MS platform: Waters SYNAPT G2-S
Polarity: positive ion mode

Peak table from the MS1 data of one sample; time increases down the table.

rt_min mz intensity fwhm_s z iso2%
13.37 688.533 2.3e2 3 - -
13.37 777.584 2.0e2 3 - -
13.37 565.350 5.5e2 7 - -
13.37 787.578 5.4e2 6 - -
13.37 628.493 4.8e2 5 - -
13.37 319.285 3.9e2 2 - -
13.37 747.576 3.6e2 4 - -
13.37 937.574 3.2e2 2 - -
13.37 333.281 3.2e2 5 - -
13.37 886.719 3.0e2 2 - -
13.37 304.301 2.8e2 5 - -
13.37 679.566 2.8e2 5 - -
13.37 623.337 2.6e2 2 - -
13.37 228.232 2.1e2 4 - -
13.38 935.556 5.9e2 10 - -
13.38 746.560 4.9e2 10 - -
13.38 869.725 4.6e2 3 - -
13.38 613.482 4.2e2 11 - -
13.38 338.341 3.8e2 8 - -
13.38 885.705 3.5e2 2 - -
13.38 790.579 3.5e2 3 - -
13.38 187.145 3.3e2 7 - -
13.38 565.520 3.0e2 3 - -
13.38 628.603 2.9e2 8 - -
13.38 726.505 1.7e2 3 - -
13.39 834.610 5.2e2 3 - -
13.39 672.531 4.2e2 9 - -
13.39 449.384 3.2e2 5 - -
13.39 900.676 3.1e2 2 - -
13.39 966.811 2.3e2 3 - -
13.39 688.519 4.5e2 10 - -
13.39 583.328 4.2e2 8 - -
13.39 368.425 4.1e2 20 - -
13.39 507.410 3.2e2 7 - -
13.39 136.062 2.5e2 8 - -
13.40 329.250 6.2e2 9 - -
13.40 628.502 5.3e2 12 - -
13.40 772.611 4.9e2 21 - -
13.40 871.741 4.8e2 5 - -
13.40 912.737 4.7e2 16 - -
13.40 657.574 4.7e2 8 - -
13.40 407.340 4.6e2 2 - -
13.40 841.571 4.4e2 5 - -
13.40 383.306 4.3e2 8 - -
13.40 443.334 4.2e2 15 - -
13.40 631.497 4.0e2 10 - -
13.40 627.464 4.0e2 14 - -
13.40 993.728 3.2e2 2 - -
13.40 839.635 2.9e2 6 - -
13.40 721.511 2.3e2 6 - -
13.40 439.380 2.3e2 6 - -
13.40 909.713 5.8e2 7 - -
13.40 602.587 5.3e2 13 - -
13.40 945.785 4.6e2 17 1 -
13.40 631.489 4.5e2 18 - -
13.40 592.502 3.2e2 4 - -
13.40 799.573 2.8e2 2 - -
13.40 483.367 2.8e2 6 - -
13.41 384.335 5.4e2 12 - -
13.41 869.554 3.6e2 15 - -
13.41 908.535 3.4e2 8 - -
13.41 429.318 3.4e2 8 - -
13.41 617.550 2.9e2 12 - -
13.41 951.725 2.9e2 5 - -
13.41 787.604 2.9e2 8 - -
13.41 993.760 2.3e2 4 - -
13.41 926.706 4.6e2 7 - -
13.41 171.150 4.0e2 4 - -
13.41 787.496 3.7e2 7 - -
13.41 341.267 3.6e2 6 - -
13.41 722.592 3.1e2 6 - -
13.41 790.548 3.0e2 6 - -
13.45 837.539 3.3e2 5 - -
13.45 819.510 2.1e2 6 - -
13.46 338.343 5.9e2 10 - -
13.46 928.705 5.4e2 6 - -
13.46 788.581 5.3e2 6 1 -
13.46 702.532 4.6e2 13 - -
13.46 833.603 4.3e2 5 - -
13.46 816.561 4.2e2 13 - -
13.46 471.367 4.1e2 7 - -
13.46 333.277 3.8e2 5 - -
13.46 807.573 3.7e2 7 - -
13.46 686.550 3.7e2 7 - -
13.46 941.702 3.2e2 5 - -
13.46 795.688 3.0e2 2 - -
13.46 746.572 3.0e2 10 1 -
13.46 622.340 2.8e2 5 - -
13.46 293.211 2.5e2 8 - -
13.46 526.438 2.0e2 9 - -
13.47 925.706 4.0e2 17 - -
13.47 413.264 4.0e2 6 - -
13.47 739.624 2.8e2 8 - -
13.48 657.509 2.9e2 4 - -
13.49 926.506 4.9e2 5 - -
13.49 441.320 4.8e2 12 - -
13.49 600.469 4.3e2 30 - -
13.49 617.512 4.2e2 11 - -
13.49 772.620 3.9e2 8 - -
13.49 281.250 2.9e2 8 - -
13.49 869.728 2.8e2 3 - -
13.50 627.501 4.2e2 6 - -
13.50 740.637 4.2e2 15 - -
13.50 822.644 2.9e2 6 - -
13.50 911.717 4.9e2 5 - -
13.50 790.591 4.6e2 9 - -
13.50 749.510 4.4e2 13 - -
13.50 901.688 4.1e2 14 - -
13.50 909.710 3.8e2 5 - -
13.50 967.708 3.6e2 8 - -
13.50 947.506 3.3e2 4 - -
13.50 645.544 3.2e2 3 - -
13.50 978.770 3.1e2 4 - -
13.50 765.644 2.9e2 4 - -
13.50 732.544 2.7e2 5 - -
13.50 788.484 2.6e2 12 - -
13.50 345.273 2.3e2 5 - -
13.52 468.374 5.4e2 10 - -
13.52 797.627 4.7e2 11 - -
13.52 945.715 4.4e2 7 - -
13.52 761.591 4.1e2 5 - -
13.52 889.595 3.9e2 3 - -
13.52 907.699 3.8e2 6 - -
13.52 629.470 2.8e2 4 - -
13.53 798.541 4.8e2 4 - -
13.53 510.438 3.6e2 9 - -
13.53 483.371 2.7e2 6 - -
13.54 612.352 6.0e2 27 - -
13.54 885.719 5.8e2 21 - -
13.54 771.624 5.5e2 10 - -
13.54 841.576 4.3e2 13 - -
13.54 950.798 3.8e2 14 - -
13.54 944.710 3.0e2 4 - -
13.54 814.627 2.4e2 4 - -
13.54 773.606 2.4e2 5 - -
13.54 609.368 2.3e2 7 - -
13.55 339.289 4.3e2 9 - -
13.55 790.560 3.9e2 6 - -
13.55 965.813 3.4e2 5 - -
13.55 337.273 3.4e2 6 - -
13.55 787.486 3.0e2 7 - -
13.55 554.463 2.6e2 11 - -
13.55 957.696 2.5e2 7 - -
13.55 861.536 2.3e2 7 - -
13.57 764.646 5.4e2 4 - -
13.57 949.505 3.9e2 5 - -
13.57 924.559 3.4e2 10 - -
13.57 928.738 5.8e2 7 - -
13.57 730.563 5.7e2 13 - -
13.57 787.586 5.5e2 22 - -
13.57 399.325 4.5e2 16 - -
13.57 281.245 3.9e2 5 - -
13.57 429.317 3.7e2 11 - -
13.57 136.063 3.5e2 6 - -
13.57 580.526 3.4e2 7 - -
13.57 519.405 3.1e2 6 - -
13.57 826.547 2.5e2 6 - -
13.58 652.536 5.6e2 38 - -
13.58 283.265 5.4e2 3 - -
13.58 941.705 4.2e2 7 - -
13.58 613.555 3.9e2 9 - -
13.58 343.231 3.5e2 4 - -
13.58 900.691 3.3e2 4 - -
13.58 969.736 3.1e2 6 - -
13.58 277.217 3.1e2 4 - -
13.58 902.709 2.8e2 6 - -
13.58 600.506 2.7e2 3 - -
13.58 915.696 2.4e2 6 - -
13.58 613.346 2.1e2 3 - -
13.58 393.303 5.8e2 5 - -
13.58 598.489 5.0e2 7 - -
13.58 171.150 4.6e2 4 - -
13.58 593.347 3.9e2 4 - -
13.58 820.630 3.8e2 5 - -
13.58 886.721 3.8e2 18 - -
13.58 795.607 3.7e2 6 - -
13.58 908.534 3.7e2 11 - -
13.58 747.493 3.6e2 8 - -
13.58 965.707 3.0e2 3 - -
13.58 597.486 2.8e2 3 - -
13.58 698.593 2.1e2 6 - -
13.60 839.565 6.0e2 4 - -
13.60 327.235 4.4e2 51 - -
13.60 629.505 4.3e2 15 - -
13.60 605.476 4.1e2 11 - -
13.60 740.643 3.8e2 7 - -
13.60 615.537 2.9e2 3 - -
13.61 889.572 6.1e2 6 - -
13.61 772.611 5.4e2 11 - -
13.61 584.328 4.6e2 3 - -
13.61 947.492 4.2e2 8 - -
13.61 521.346 4.1e2 27 - -
13.61 297.241 3.8e2 15 - -
13.61 507.401 3.7e2 6 - -
13.61 967.723 3.5e2 8 - -
13.61 282.279 3.5e2 4 - -
13.61 841.585 3.3e2 4 - -
13.61 645.546 3.1e2 4 - -
13.61 928.709 3.1e2 5 - -
13.61 105.070 2.8e2 8 - -
